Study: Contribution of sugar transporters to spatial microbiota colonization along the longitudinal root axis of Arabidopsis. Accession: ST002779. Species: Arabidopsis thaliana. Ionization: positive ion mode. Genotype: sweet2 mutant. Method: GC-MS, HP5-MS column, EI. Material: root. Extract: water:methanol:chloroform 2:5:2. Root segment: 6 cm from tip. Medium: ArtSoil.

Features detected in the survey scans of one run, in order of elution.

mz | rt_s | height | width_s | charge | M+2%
132.0 | 796 | 3.9e3 | 2 | - | -
344.1 | 796 | 3.1e3 | 2 | - | -
172.0 | 796 | 2.9e3 | 3 | - | -
161.0 | 796 | 2.9e3 | 2 | - | -
292.1 | 796 | 2.2e3 | 2 | - | -
84.0 | 796 | 1.8e3 | 3 | - | -
200.0 | 796 | 1.7e3 | 3 | - | -
83.0 | 796 | 1.6e3 | 2 | - | -
130.0 | 796 | 1.1e4 | 2 | - | -
101.0 | 796 | 1.1e4 | 2 | - | -
102.0 | 796 | 4.3e3 | 2 | - | -
395.1 | 796 | 2.9e3 | 2 | 1 | 27
177.0 | 796 | 2.5e3 | 2 | - | -
87.0 | 796 | 2.1e3 | 3 | - | -
185.0 | 796 | 2.0e3 | 2 | - | -
201.0 | 796 | 2.0e3 | 2 | - | -
99.0 | 796 | 1.8e3 | 3 | - | -
215.1 | 796 | 1.7e3 | 2 | - | -
153.0 | 796 | 1.6e3 | 2 | - | -
142.0 | 796 | 1.8e3 | 3 | - | -
171.0 | 796 | 9.7e3 | 2 | - | -
146.1 | 796 | 9.1e3 | 2 | - | -
154.1 | 796 | 3.2e3 | 2 | - | -
91.0 | 796 | 1.8e3 | 3 | - | -
93.0 | 796 | 1.5e3 | 3 | - | -
174.1 | 797 | 6.2e3 | 2 | - | -
257.1 | 798 | 4.1e3 | 2 | 1 | 19
188.0 | 798 | 3.1e3 | 2 | - | -
271.2 | 803 | 2.1e3 | 2 | - | -
295.0 | 803 | 2.2e3 | 2 | 1 | -
217.1 | 805 | 6.4e3 | 3 | 1 | 18
333.1 | 805 | 1.8e3 | 2 | - | -
205.1 | 805 | 8.0e3 | 2 | 1 | -
189.0 | 805 | 1.8e3 | 2 | - | -
394.2 | 805 | 2.2e3 | 2 | 1 | 22
319.1 | 805 | 1.6e3 | 2 | 1 | -
161.1 | 806 | 5.2e3 | 2 | 1 | -
87.0 | 806 | 1.9e3 | 3 | - | -
116.0 | 806 | 1.1e4 | 2 | - | -
103.0 | 806 | 7.1e3 | 3 | - | -
101.0 | 806 | 4.0e3 | 2 | - | -
88.1 | 806 | 2.0e3 | 2 | - | -
98.0 | 807 | 1.7e3 | 2 | - | -
231.1 | 809 | 5.3e3 | 2 | - | -
187.0 | 809 | 1.6e3 | 3 | - | -
259.1 | 809 | 9.0e3 | 2 | 1 | 14
349.2 | 809 | 7.1e3 | 2 | 1 | 17
171.0 | 810 | 1.0e4 | 2 | - | -
243.1 | 810 | 8.7e3 | 2 | - | -
186.1 | 810 | 3.5e3 | 2 | - | -
172.0 | 811 | 2.4e3 | 2 | - | -
294.1 | 811 | 3.7e3 | 2 | - | -
307.1 | 811 | 1.1e4 | 2 | 1 | 15
319.1 | 811 | 1.0e4 | 2 | 1 | 20
293.1 | 811 | 7.6e3 | 2 | - | -
306.1 | 811 | 2.8e3 | 2 | - | -
322.1 | 811 | 2.4e3 | 2 | - | -
394.2 | 811 | 9.0e3 | 2 | 1 | 22
189.0 | 811 | 7.5e3 | 2 | - | -
305.1 | 811 | 4.3e3 | 2 | - | -
393.2 | 811 | 3.6e3 | 2 | - | -
277.1 | 811 | 3.0e3 | 2 | - | -
511.2 | 811 | 2.5e3 | 2 | 1 | -
421.1 | 811 | 1.7e3 | 2 | - | -
315.1 | 812 | 9.8e3 | 2 | 1 | -
256.0 | 812 | 3.7e3 | 2 | - | -
314.0 | 812 | 2.1e3 | 2 | - | -
266.0 | 812 | 2.0e3 | 2 | - | -
285.0 | 812 | 2.0e3 | 2 | 1 | -
370.1 | 812 | 7.0e3 | 1 | 1 | 14
445.1 | 812 | 6.9e3 | 2 | 1 | 22
387.1 | 812 | 4.4e3 | 1 | 1 | -
341.1 | 812 | 3.1e3 | 2 | 1 | -
328.1 | 812 | 2.5e3 | 2 | - | -
373.1 | 812 | 2.5e3 | 2 | 1 | 20
225.0 | 812 | 2.1e3 | 2 | - | -
389.1 | 812 | 1.7e3 | 2 | 1 | 18
241.0 | 812 | 2.5e3 | 4 | - | -
87.0 | 813 | 2.9e3 | 4 | - | -
186.0 | 813 | 2.0e3 | 2 | - | -
228.1 | 814 | 1.4e4 | 2 | - | -
244.1 | 814 | 1.4e4 | 2 | - | -
72.1 | 814 | 1.3e4 | 2 | - | -
344.2 | 814 | 1.3e4 | 2 | - | -
146.1 | 814 | 1.2e4 | 2 | - | -
101.0 | 814 | 1.2e4 | 4 | - | -
117.0 | 814 | 1.2e4 | 2 | - | -
83.1 | 814 | 1.1e4 | 2 | - | -
140.0 | 814 | 1.1e4 | 2 | - | -
258.1 | 814 | 1.1e4 | 2 | - | -
154.1 | 814 | 9.8e3 | 2 | - | -
173.1 | 814 | 9.2e3 | 2 | - | -
113.1 | 814 | 8.8e3 | 2 | - | -
112.0 | 814 | 8.7e3 | 2 | - | -
172.0 | 814 | 8.0e3 | 2 | - | -
61.0 | 814 | 6.2e3 | 2 | 1 | -
102.0 | 814 | 6.0e3 | 2 | - | -
174.0 | 814 | 5.2e3 | 2 | - | -
202.1 | 814 | 5.0e3 | 2 | - | -
85.0 | 814 | 4.9e3 | 2 | - | -
183.0 | 814 | 4.8e3 | 1 | - | -
98.0 | 814 | 4.1e3 | 2 | - | -
153.1 | 814 | 3.9e3 | 2 | - | -
141.0 | 814 | 3.9e3 | 2 | - | -
70.0 | 814 | 3.9e3 | 2 | - | -
118.0 | 814 | 3.5e3 | 2 | - | -
160.0 | 814 | 3.3e3 | 2 | - | -
212.0 | 814 | 3.2e3 | 2 | - | -
200.1 | 814 | 3.1e3 | 2 | - | -
90.1 | 814 | 2.7e3 | 2 | - | -
162.0 | 814 | 2.6e3 | 2 | - | -
187.0 | 814 | 2.2e3 | 2 | - | -
304.1 | 814 | 2.0e3 | 2 | - | -
201.0 | 814 | 1.7e3 | 2 | - | -
93.0 | 814 | 1.7e3 | 2 | - | -
68.0 | 814 | 1.6e3 | 3 | - | -
88.0 | 814 | 1.5e3 | 2 | - | -
272.1 | 814 | 1.2e4 | 2 | - | -
84.0 | 814 | 1.0e4 | 2 | - | -
231.1 | 814 | 9.1e3 | 2 | - | -
144.0 | 814 | 7.8e3 | 2 | - | -
211.0 | 814 | 7.3e3 | 3 | - | -
134.0 | 814 | 6.8e3 | 3 | - | -
86.0 | 814 | 4.9e3 | 2 | - | -
213.1 | 814 | 4.4e3 | 2 | - | -
167.0 | 814 | 4.2e3 | 2 | - | -
99.0 | 814 | 3.9e3 | 2 | - | -
214.0 | 814 | 3.6e3 | 2 | - | -
135.0 | 814 | 3.5e3 | 3 | - | -
119.0 | 814 | 3.4e3 | 3 | - | -
190.0 | 814 | 3.2e3 | 2 | - | -
89.0 | 814 | 3.1e3 | 4 | - | -
161.0 | 814 | 2.3e3 | 2 | - | -
151.0 | 814 | 2.2e3 | 3 | - | -
240.0 | 814 | 2.1e3 | 2 | - | -
184.0 | 814 | 2.0e3 | 4 | - | -
168.0 | 814 | 1.8e3 | 2 | - | -
185.0 | 814 | 1.7e3 | 3 | - | -
82.0 | 814 | 1.7e3 | 2 | - | -
182.0 | 814 | 1.6e3 | 2 | - | -
110.0 | 814 | 1.5e3 | 3 | - | -
345.2 | 814 | 6.1e3 | 2 | - | -
259.1 | 814 | 3.9e3 | 2 | - | -
329.1 | 814 | 3.3e3 | 2 | - | -
215.1 | 814 | 3.3e3 | 2 | - | -
105.0 | 814 | 3.0e3 | 5 | - | -
71.0 | 814 | 2.9e3 | 4 | - | -
175.0 | 814 | 2.5e3 | 3 | - | -
239.0 | 814 | 2.1e3 | 2 | - | -
91.0 | 814 | 2.1e3 | 3 | - | -
291.1 | 814 | 8.8e3 | 2 | - | -
243.1 | 814 | 8.8e3 | 2 | - | -
143.0 | 814 | 7.1e3 | 2 | - | -
163.0 | 814 | 4.6e3 | 2 | 1 | 19
317.1 | 814 | 3.8e3 | 2 | - | -
346.1 | 814 | 3.0e3 | 3 | - | -
271.1 | 814 | 2.2e3 | 2 | - | -
81.0 | 814 | 2.1e3 | 3 | - | -
66.9 | 814 | 1.8e3 | 5 | - | -
319.1 | 814 | 3.2e3 | 2 | - | -
170.0 | 814 | 2.3e3 | 2 | - | -
242.0 | 814 | 1.5e3 | 2 | - | -
169.1 | 815 | 7.5e3 | 2 | - | -
331.1 | 815 | 4.8e3 | 2 | 1 | -
318.1 | 815 | 3.8e3 | 2 | - | -
255.1 | 815 | 3.6e3 | 2 | - | -
177.0 | 815 | 2.4e3 | 2 | - | -
435.2 | 815 | 2.0e3 | 1 | 1 | 28
253.0 | 815 | 3.5e3 | 2 | - | -
309.1 | 815 | 2.1e3 | 2 | - | -
333.1 | 817 | 3.6e3 | 2 | 1 | 22
277.1 | 817 | 2.4e3 | 2 | 1 | 22
204.1 | 818 | 7.2e3 | 2 | - | -
161.0 | 818 | 2.3e3 | 2 | 1 | -
247.1 | 819 | 7.8e3 | 2 | 1 | 12
186.0 | 819 | 1.9e3 | 2 | - | -
332.1 | 820 | 1.9e3 | 1 | - | -
107.0 | 821 | 1.8e3 | 3 | - | -
201.1 | 821 | 3.9e3 | 2 | 1 | -
152.0 | 821 | 2.1e3 | 2 | - | -
199.0 | 821 | 1.6e3 | 2 | - | -
118.0 | 821 | 1.5e3 | 3 | - | -
221.1 | 821 | 7.5e3 | 2 | 1 | 12
317.2 | 821 | 5.9e3 | 2 | 1 | 16
251.0 | 821 | 4.8e3 | 2 | - | -
140.0 | 821 | 3.0e3 | 2 | - | -
104.0 | 821 | 2.7e3 | 2 | - | -
146.0 | 821 | 2.3e3 | 3 | - | -
310.0 | 821 | 1.7e3 | 1 | 1 | 24
252.0 | 821 | 1.6e3 | 2 | - | -
247.1 | 821 | 4.8e3 | 2 | 1 | -
257.1 | 822 | 8.8e3 | 2 | 1 | 17
188.1 | 822 | 6.5e3 | 2 | - | -
333.1 | 822 | 2.3e3 | 2 | 1 | 25
220.0 | 822 | 1.7e3 | 3 | - | -
292.1 | 822 | 8.3e3 | 2 | 1 | 21
97.0 | 822 | 2.0e3 | 5 | - | -
305.1 | 822 | 1.7e3 | 3 | - | -
174.0 | 824 | 1.7e3 | 2 | - | -
292.1 | 825 | 6.8e3 | 2 | 1 | -
